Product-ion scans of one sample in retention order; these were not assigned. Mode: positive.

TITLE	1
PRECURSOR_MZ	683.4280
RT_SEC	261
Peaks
159.0417 <5>
207.1379 <4>
350.1647 <13>
350.6652 <6>
351.1628 <5>
352.1642 <6>
353.1735 <40>
353.2090 <100>
354.1765 <9>
354.2122 <25>
387.1487 <8>
$$$$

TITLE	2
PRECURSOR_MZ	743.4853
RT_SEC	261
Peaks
299.2550 <5>
353.1712 <26>
353.2099 <27>
354.1787 <6>
354.2102 <7>
355.2612 <4>
369.1394 <10>
387.1488 <19>
413.2664 <100>
414.2686 <25>
415.1429 <9>
415.2764 <10>
741.2977 <5>
$$$$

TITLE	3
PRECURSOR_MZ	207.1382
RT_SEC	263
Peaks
91.0533 <6>
105.0686 <6>
107.0524 <10>
123.0443 <56>
133.0651 <6>
136.0525 <6>
137.0588 <47>
138.0648 <17>
139.0665 <6>
149.0602 <41>
160.9908 <100>
161.9960 <12>
179.0010 <48>
180.0082 <20>
181.0037 <8>
197.0125 <27>
199.0288 <6>
$$$$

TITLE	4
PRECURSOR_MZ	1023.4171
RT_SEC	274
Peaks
137.0592 <17>
138.0559 <10>
151.0386 <100>
152.0423 <17>
186.0752 <6>
204.0858 <10>
217.1233 <7>
259.0961 <10>
274.0915 <7>
359.1245 <10>
363.1577 <9>
483.1778 <6>
497.1589 <32>
498.1643 <9>
500.1736 <6>
527.1727 <6>
689.2318 <7>
869.3467 <8>
871.3497 <10>
872.3788 <7>
1005.4247 <9>
1006.4080 <6>
$$$$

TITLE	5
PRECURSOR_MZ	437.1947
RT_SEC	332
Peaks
116.9738 <8>
126.9677 <6>
173.1342 <4>
185.0127 <5>
298.0479 <11>
305.1010 <5>
307.1128 <22>
309.1162 <14>
311.1321 <12>
313.0712 <100>
313.1290 <4>
314.0738 <20>
337.1807 <7>
338.1861 <4>
355.1926 <7>
357.1365 <14>
373.1431 <5>
396.1591 <9>
414.1734 <28>
415.1766 <5>
$$$$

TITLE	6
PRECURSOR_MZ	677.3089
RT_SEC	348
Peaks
159.0411 <48>
160.0443 <6>
213.0890 <12>
349.1413 <51>
350.1425 <16>
351.1567 <100>
352.1598 <20>
353.1667 <4>
677.3083 <76>
$$$$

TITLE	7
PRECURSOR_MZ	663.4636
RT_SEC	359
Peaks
142.9386 <4>
622.0303 <15>
663.4639 <100>
$$$$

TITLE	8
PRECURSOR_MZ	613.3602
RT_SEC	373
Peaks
135.1156 <6>
144.0702 <7>
269.1556 <24>
275.1385 <11>
289.1566 <19>
290.1612 <6>
299.1387 <33>
300.1483 <8>
325.2177 <13>
419.2320 <5>
479.2569 <11>
489.2346 <12>
491.2518 <52>
492.2592 <16>
505.2717 <7>
533.3113 <11>
534.3011 <6>
611.3468 <13>
613.3644 <100>
$$$$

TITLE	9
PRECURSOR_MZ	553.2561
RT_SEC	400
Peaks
119.0845 <2>
419.1852 <6>
420.1926 <2>
461.1944 <2>
550.6307 <20>
551.6346 <10>
553.2562 <100>
$$$$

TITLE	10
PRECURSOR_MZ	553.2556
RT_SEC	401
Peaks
158.0839 <3>
198.9761 <2>
419.1842 <8>
420.1883 <2>
461.2063 <6>
550.5557 <2>
550.6277 <31>
551.6309 <20>
553.2555 <100>
$$$$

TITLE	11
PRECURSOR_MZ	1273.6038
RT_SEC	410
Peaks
525.1819 <5>
581.2455 <50>
582.2444 <17>
637.3049 <100>
638.3120 <42>
639.3093 <6>
659.2899 <9>
660.3042 <5>
$$$$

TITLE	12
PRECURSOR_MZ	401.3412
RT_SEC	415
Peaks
109.0635 <8>
115.9657 <10>
116.9717 <6>
117.9604 <12>
118.9593 <5>
119.9563 <9>
120.0811 <20>
131.9737 <5>
137.0597 <100>
138.0634 <9>
151.0761 <4>
163.0725 <7>
177.0911 <25>
178.0953 <9>
184.8897 <5>
191.1084 <14>
311.2990 <10>
312.2951 <4>
316.9865 <5>
$$$$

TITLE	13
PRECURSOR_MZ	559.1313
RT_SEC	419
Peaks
223.0621 <3>
283.0482 <3>
342.3073 <4>
355.0728 <3>
357.0726 <3>
557.4527 <4>
559.1306 <100>
$$$$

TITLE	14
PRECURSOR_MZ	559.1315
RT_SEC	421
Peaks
184.8869 <4>
225.0575 <4>
557.2409 <4>
557.4601 <6>
559.1300 <100>
$$$$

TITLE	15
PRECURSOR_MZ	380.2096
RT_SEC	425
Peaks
130.9993 <36>
132.9960 <23>
140.9934 <21>
142.9991 <37>
155.0140 <22>
167.0365 <27>
169.0071 <21>
170.9944 <100>
174.9896 <42>
176.9876 <26>
181.0514 <36>
184.9869 <46>
185.0102 <94>
186.9802 <22>
187.0062 <42>
189.0054 <89>
191.0021 <30>
195.0682 <24>
199.0014 <58>
199.0257 <62>
203.0215 <25>
209.0818 <20>
$$$$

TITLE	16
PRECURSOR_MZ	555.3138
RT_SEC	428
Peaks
80.9472 <3>
159.1158 <5>
199.1483 <3>
215.0158 <12>
223.0618 <4>
225.0446 <3>
281.0568 <3>
289.0514 <4>
341.3055 <40>
342.3081 <7>
355.0663 <4>
371.0999 <3>
467.2979 <23>
468.3121 <4>
513.2983 <10>
514.3054 <6>
552.6395 <10>
555.3148 <100>
$$$$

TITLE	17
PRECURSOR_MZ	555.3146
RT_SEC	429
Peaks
109.0985 <4>
215.0204 <7>
281.0570 <3>
290.0606 <3>
299.0680 <3>
341.3056 <42>
342.3090 <15>
355.0663 <7>
513.3040 <8>
552.6370 <8>
553.2840 <5>
555.3145 <100>
$$$$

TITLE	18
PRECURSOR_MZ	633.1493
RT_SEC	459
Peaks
73.0480 <1>
223.0638 <2>
224.0654 <1>
225.0582 <2>
227.0411 <1>
281.0530 <2>
282.0520 <1>
283.0492 <1>
287.0059 <3>
299.0636 <1>
300.0660 <1>
301.0612 <1>
355.0687 <2>
356.0756 <2>
357.0682 <5>
359.0302 <1>
361.0248 <1>
373.1010 <1>
431.0817 <1>
630.4861 <1>
631.4382 <1>
633.1498 <100>
$$$$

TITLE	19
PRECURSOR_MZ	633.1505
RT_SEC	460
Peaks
223.0643 <3>
224.0631 <1>
225.0565 <4>
227.0437 <1>
267.0001 <3>
267.9996 <1>
268.9944 <1>
281.0503 <1>
285.0145 <2>
286.0139 <1>
287.0066 <2>
299.0659 <1>
301.0648 <2>
343.0179 <2>
355.0714 <5>
355.1798 <1>
356.0722 <4>
357.0699 <7>
358.0704 <2>
361.0268 <1>
373.0933 <1>
633.1491 <100>
$$$$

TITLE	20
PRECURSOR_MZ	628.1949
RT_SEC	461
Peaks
73.0469 <14>
149.0449 <8>
207.0326 <6>
223.0647 <42>
224.0644 <11>
225.0430 <20>
266.9993 <26>
268.0018 <7>
281.0474 <20>
285.0098 <27>
286.0124 <6>
299.0622 <33>
300.0656 <10>
341.0159 <12>
355.0694 <100>
356.0718 <38>
357.0674 <26>
359.0290 <16>
371.1018 <13>
373.0886 <7>
429.0865 <11>
625.0326 <19>
$$$$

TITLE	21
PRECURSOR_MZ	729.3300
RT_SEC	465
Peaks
184.0749 <5>
215.0158 <4>
463.3027 <9>
477.2790 <6>
537.3049 <9>
685.4343 <100>
686.4369 <63>
687.4408 <14>
729.3271 <9>
$$$$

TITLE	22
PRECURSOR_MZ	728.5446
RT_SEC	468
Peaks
209.1362 <4>
319.2445 <7>
337.2525 <9>
412.2831 <18>
413.2865 <4>
463.3018 <8>
477.2816 <5>
537.3082 <5>
685.4361 <100>
686.4410 <47>
687.4434 <10>
$$$$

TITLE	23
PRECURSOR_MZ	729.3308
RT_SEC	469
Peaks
151.0009 <5>
215.0141 <6>
347.2895 <5>
412.2811 <7>
463.3022 <9>
477.2817 <5>
537.2974 <11>
685.4359 <100>
686.4388 <52>
687.4400 <14>
729.3344 <11>
$$$$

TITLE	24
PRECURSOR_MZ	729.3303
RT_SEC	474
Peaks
150.9993 <5>
169.0099 <4>
184.0726 <8>
215.0180 <8>
342.3096 <4>
347.2953 <10>
437.2912 <7>
459.2823 <5>
463.3028 <17>
477.2827 <10>
537.3031 <21>
538.3032 <6>
685.4379 <100>
686.4394 <61>
687.4418 <18>
688.4611 <5>
727.4852 <4>
729.3201 <18>
$$$$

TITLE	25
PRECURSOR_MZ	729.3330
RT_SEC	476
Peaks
151.0028 <4>
169.0096 <4>
184.0735 <6>
215.0168 <7>
347.2973 <4>
463.3025 <12>
477.2863 <12>
515.3219 <5>
537.3024 <14>
538.3115 <4>
685.4342 <100>
686.4406 <47>
687.4418 <9>
727.4781 <5>
729.3325 <12>
$$$$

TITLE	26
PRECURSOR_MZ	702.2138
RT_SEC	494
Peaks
147.0658 <8>
149.0438 <12>
223.0637 <39>
225.0438 <17>
267.0004 <15>
281.0506 <23>
285.0114 <20>
297.0827 <10>
299.0629 <34>
300.0605 <13>
341.0175 <22>
355.0703 <100>
356.0701 <33>
357.0695 <21>
359.0292 <28>
360.0294 <8>
361.0251 <8>
371.0999 <33>
372.1019 <9>
429.0876 <23>
430.0887 <9>
431.0864 <8>
$$$$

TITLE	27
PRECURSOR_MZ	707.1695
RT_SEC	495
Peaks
223.0650 <2>
224.0663 <1>
225.0546 <1>
267.0000 <1>
268.9938 <1>
281.0534 <2>
282.0503 <1>
283.0521 <1>
300.0612 <2>
301.0601 <2>
341.0176 <1>
343.0184 <1>
355.0711 <4>
356.0724 <5>
357.0693 <5>
359.0292 <2>
360.0303 <1>
361.0272 <3>
372.0991 <1>
373.0959 <2>
431.0864 <1>
707.1685 <100>
$$$$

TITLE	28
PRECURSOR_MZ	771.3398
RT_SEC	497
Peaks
148.0026 <19>
151.0006 <26>
164.9862 <26>
179.0017 <32>
194.9950 <16>
195.9949 <10>
197.0114 <15>
213.0080 <11>
257.0242 <10>
341.3047 <8>
383.3179 <9>
437.2887 <12>
459.2670 <18>
463.3061 <25>
477.2862 <21>
488.2781 <26>
519.2983 <12>
537.3002 <14>
579.3163 <24>
580.3182 <8>
769.6747 <100>
771.3435 <52>
$$$$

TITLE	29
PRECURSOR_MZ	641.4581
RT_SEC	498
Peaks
135.1160 <10>
137.0594 <5>
191.1073 <5>
193.1234 <6>
203.1085 <5>
205.1216 <11>
215.1068 <4>
229.1246 <4>
271.1691 <57>
272.1737 <9>
327.2324 <100>
328.2368 <24>
$$$$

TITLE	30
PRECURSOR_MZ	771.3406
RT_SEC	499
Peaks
148.0042 <12>
151.0019 <28>
179.0022 <32>
194.9973 <24>
197.0123 <14>
210.9900 <8>
213.0092 <13>
229.0006 <16>
257.0281 <13>
435.2776 <13>
437.2927 <12>
459.2721 <19>
463.3052 <21>
477.2814 <33>
488.2825 <36>
519.2966 <13>
537.3051 <27>
538.3069 <8>
579.3112 <16>
580.3135 <8>
769.6746 <100>
771.3406 <48>
$$$$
